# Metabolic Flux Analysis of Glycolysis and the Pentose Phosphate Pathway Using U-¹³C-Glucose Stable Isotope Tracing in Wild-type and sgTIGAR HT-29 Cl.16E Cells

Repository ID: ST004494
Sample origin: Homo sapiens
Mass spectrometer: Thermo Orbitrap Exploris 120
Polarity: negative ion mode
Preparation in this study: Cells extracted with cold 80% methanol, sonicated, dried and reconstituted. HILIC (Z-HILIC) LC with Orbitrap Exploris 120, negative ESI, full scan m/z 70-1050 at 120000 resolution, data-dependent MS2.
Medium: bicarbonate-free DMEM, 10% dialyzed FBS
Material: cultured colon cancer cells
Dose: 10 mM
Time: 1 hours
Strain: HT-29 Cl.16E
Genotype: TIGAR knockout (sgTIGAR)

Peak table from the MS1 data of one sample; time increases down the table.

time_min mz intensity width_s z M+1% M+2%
4.50 443.1407 2.6e5 3 - - -
4.50 506.1363 2.1e5 3 - - -
4.51 89.0244 6.3e5 11 - - -
4.51 76.0309 2.5e5 1 - - -
4.51 918.0168 1.8e5 2 1 28 -
4.52 88.0404 1.1e6 1 - - -
4.52 119.0170 1.1e6 4 - - -
4.52 484.0401 7.2e5 3 1 16 11
4.52 648.0463 6.1e5 2 1 16 10
4.52 754.0106 4.9e5 2 1 21 13
4.52 672.0075 4.2e5 2 1 17 -
4.52 730.0492 3.2e5 2 - - -
4.52 836.0137 2.9e5 2 1 23 -
4.52 320.0340 1.3e6 2 1 9 5
4.52 402.0370 1.1e6 2 1 12 8
4.52 566.0432 7.6e5 2 1 17 -
4.52 238.0309 6.6e5 3 - - -
4.52 75.0281 3.7e5 1 - - -
4.52 590.0044 2.8e5 2 - - -
4.52 851.0244 2.2e5 2 - - -
4.52 173.0450 1.7e5 1 - - -
4.53 159.0023 1.5e6 1 - - -
4.53 769.0215 3.4e5 2 1 19 -
4.53 298.1297 2.3e5 7 - - -
4.53 261.0526 2.1e5 2 - - -
4.53 702.0292 2.0e5 2 - - -
4.53 745.0602 2.0e5 2 - - -
4.53 221.0307 1.2e6 2 1 8 40
4.53 499.0511 4.9e5 2 - - -
4.53 112.0517 4.9e5 4 - - -
4.53 581.0540 4.1e5 2 1 20 -
4.53 83.0251 3.4e5 5 - - -
4.53 137.0356 3.0e5 1 - - -
4.53 687.0183 3.0e5 2 1 28 -
4.53 92.0345 2.1e5 11 - - -
4.53 85.0295 1.9e5 4 - - -
4.53 253.0418 1.9e5 2 - - -
4.53 201.0711 1.6e6 2 - - -
4.53 154.9474 1.3e6 1 - - -
4.53 196.9943 1.1e6 2 - - -
4.53 135.0299 9.9e5 5 1 6 -
4.53 215.0650 9.8e5 2 1 11 6
4.53 172.9579 8.5e5 2 - - -
4.53 89.0244 7.1e5 6 - - -
4.53 178.9837 6.9e5 2 - - -
4.53 417.0480 4.9e5 2 1 14 18
4.53 75.0087 4.2e5 2 - - -
4.53 109.0407 4.2e5 1 - - -
4.53 179.0561 4.0e5 7 - - -
4.53 335.0450 4.0e5 2 - - -
4.53 663.0572 3.8e5 2 1 19 -
4.53 130.0510 3.1e5 4 - - -
4.53 152.9958 2.8e5 1 - - -
4.53 514.0618 2.5e5 1 - - -
4.53 678.0679 2.3e5 2 - - -
4.53 784.0324 2.1e5 2 - - -
4.53 292.0650 2.1e5 1 - - -
4.54 203.0285 1.5e6 5 1 7 -
4.54 280.0286 6.2e5 2 - - -
4.54 177.0404 5.8e5 3 - - -
4.54 251.0762 5.2e5 2 - - -
4.54 185.0544 4.8e5 2 - - -
4.54 129.0194 2.7e5 2 - - -
4.54 404.1046 2.3e5 2 - - -
4.54 596.0647 1.9e5 2 - - -
4.54 220.0075 1.8e5 3 - - -
4.54 170.0435 6.7e5 3 - - -
4.54 573.1154 3.2e5 4 1 31 32
4.54 251.0633 2.6e5 2 - - -
4.54 136.0517 2.5e5 6 - - -
4.54 330.0209 2.0e5 1 - - -
4.54 155.0462 2.0e5 4 - - -
4.54 232.9246 2.0e5 2 - - -
4.55 295.1023 3.6e5 4 - - -
4.55 293.0044 3.4e5 2 - - -
4.55 256.0915 7.6e5 2 1 11 -
4.55 487.1780 5.9e5 2 1 20 -
4.55 363.1021 5.7e5 2 - - -
4.55 212.0289 5.1e5 4 - - -
4.55 85.0043 3.8e5 12 - - -
4.55 303.0810 3.2e5 2 - - -
4.55 332.0898 2.9e5 3 - - -
4.55 257.0755 2.7e5 2 - - -
4.55 488.0850 2.6e5 1 - - -
4.55 570.0882 2.6e5 1 - - -
4.55 406.0820 2.4e5 2 - - -
4.55 413.0944 2.3e5 2 - - -
4.55 324.0790 1.9e5 2 - - -
4.56 137.0357 6.2e5 5 - - -
4.56 499.2185 5.4e5 3 - - -
4.56 428.0639 3.0e5 2 - - -
4.56 269.0878 2.5e5 2 - - -
4.56 574.1330 2.0e5 2 - - -
4.56 379.0524 2.1e5 2 - - -
4.57 128.0547 1.8e6 2 1 10 -
4.57 314.1103 1.1e6 3 - - -
4.57 231.0369 3.5e5 4 - - -
4.57 205.0176 2.5e5 4 - - -
4.57 101.0720 1.1e6 3 - - -
4.57 146.0590 1.0e6 3 - - -
4.57 203.0205 5.9e5 5 - - -
4.57 129.0580 5.4e5 3 - - -
4.57 329.0870 4.6e5 3 - - -
4.57 809.1765 2.7e5 3 - - -
4.57 317.1264 2.2e5 3 - - -
4.57 149.0753 2.1e5 3 - - -
4.57 753.2000 2.0e5 3 - - -
4.58 202.0788 1.7e6 4 1 18 -
4.58 563.1671 1.3e6 2 1 20 8
4.58 649.2151 1.1e6 2 1 27 12
4.58 477.1190 1.0e6 3 1 16 6
4.58 84.0455 8.4e5 3 - - -
4.58 817.2663 7.5e5 1 1 20 -
4.58 335.0949 4.3e5 2 - - -
4.58 899.2690 3.9e5 2 1 38 -
4.58 417.0979 3.3e5 3 - - -
4.58 82.0298 3.0e5 3 - - -
4.58 667.1522 2.8e5 3 - - -
4.58 99.0564 2.4e5 3 - - -
4.58 985.3167 2.3e5 1 - - -
4.58 98.0248 1.8e5 5 - - -
4.58 128.0547 1.6e6 1 1 11 -
4.58 395.1160 1.4e6 3 1 18 5
4.58 203.0866 1.0e6 4 - - -
4.58 645.1703 8.5e5 3 1 27 -
4.58 731.2182 8.4e5 2 1 30 15
4.58 249.0468 6.4e5 5 - - -
4.58 125.0357 6.1e5 3 - - -
4.58 127.0480 2.4e5 2 - - -
4.58 671.1970 2.1e5 2 - - -
4.58 727.1734 6.8e5 3 1 22 -
4.58 309.0681 6.2e5 4 1 14 -
4.58 357.0768 3.4e5 3 - - -
4.58 585.1492 3.1e5 3 - - -
4.58 895.2240 2.9e5 2 - - -
4.58 503.1461 2.4e5 2 - - -
4.58 981.2720 2.3e5 2 - - -
4.59 228.0683 5.4e5 4 - - -
4.59 641.1252 5.1e5 4 1 20 -
4.59 499.1011 4.9e5 4 - - -
4.59 813.2213 4.3e5 2 1 39 -
4.59 158.9391 2.5e5 13 - - -
4.59 167.0438 1.8e6 2 - - -
4.59 559.1222 8.6e5 3 1 20 -
4.59 581.1041 4.0e5 4 1 21 -
4.60 391.0711 6.0e5 5 - - -
4.60 331.0500 4.6e5 5 - - -
4.60 723.1282 3.6e5 2 1 37 -
4.60 118.0510 1.1e6 5 - - -
4.60 555.0772 4.8e5 3 1 19 -
4.60 663.1071 2.2e5 4 - - -
4.61 413.0530 7.7e5 4 1 13 -
4.61 473.0740 5.5e5 3 - - -
4.61 495.0562 4.4e5 4 - - -
4.61 637.0803 3.4e5 3 - - -
4.61 577.0593 3.3e5 3 - - -
4.61 719.0833 2.5e5 2 - - -
4.61 829.0927 2.2e5 2 - - -
4.61 825.0479 1.7e5 3 - - -
4.61 88.0404 5.1e5 9 - - -
4.61 743.0447 2.4e5 3 1 24 -
4.62 203.0285 4.8e5 5 - - -
4.62 201.0255 1.1e6 5 - - -
4.62 260.0234 1.8e5 3 - - -
4.63 223.0200 1.5e6 3 1 8 -
4.63 143.9915 5.1e5 4 - - -
4.63 633.0355 4.7e5 4 1 20 -
4.63 194.9059 2.7e5 3 - - -
4.63 509.0218 2.4e5 4 - - -
4.64 116.9286 7.8e5 4 - - -
4.64 116.9725 3.0e5 4 - - -
4.64 387.0261 1.6e6 4 1 11 -
4.64 469.0292 8.7e5 4 1 15 -
4.64 551.0324 6.6e5 4 1 17 -
4.64 574.9936 4.5e5 3 1 18 -
4.64 410.9873 4.0e5 3 1 13 -
4.64 492.9904 2.9e5 4 1 16 -
4.64 345.0155 2.6e5 4 - - -
4.64 427.0187 2.1e5 4 1 16 -
4.64 821.0030 2.0e5 3 1 22 -
4.65 656.9967 5.6e5 4 1 14 -
4.65 738.9999 3.7e5 3 - - -
4.65 672.9707 1.7e5 3 - - -
4.65 116.9286 8.2e5 1 - - -
4.65 160.9355 2.7e5 4 - - -
4.66 154.9474 6.2e5 4 - - -
4.66 172.9579 3.6e5 5 - - -
4.66 239.0398 1.9e6 5 1 8 -
4.67 322.1133 4.6e5 2 - - -
4.67 563.0112 3.3e5 2 1 19 -
4.67 176.0441 2.8e5 4 - - -
4.67 378.1518 2.0e5 2 - - -
4.67 645.0144 1.9e5 2 - - -
4.67 110.0724 1.7e5 4 - - -
4.67 127.0513 1.3e6 2 - - -
4.67 95.0251 7.7e5 1 - - -
4.67 137.0357 6.4e5 3 - - -
4.67 201.0711 6.1e5 4 - - -
4.67 128.0354 5.9e5 5 - - -
4.67 93.0458 4.0e5 4 - - -
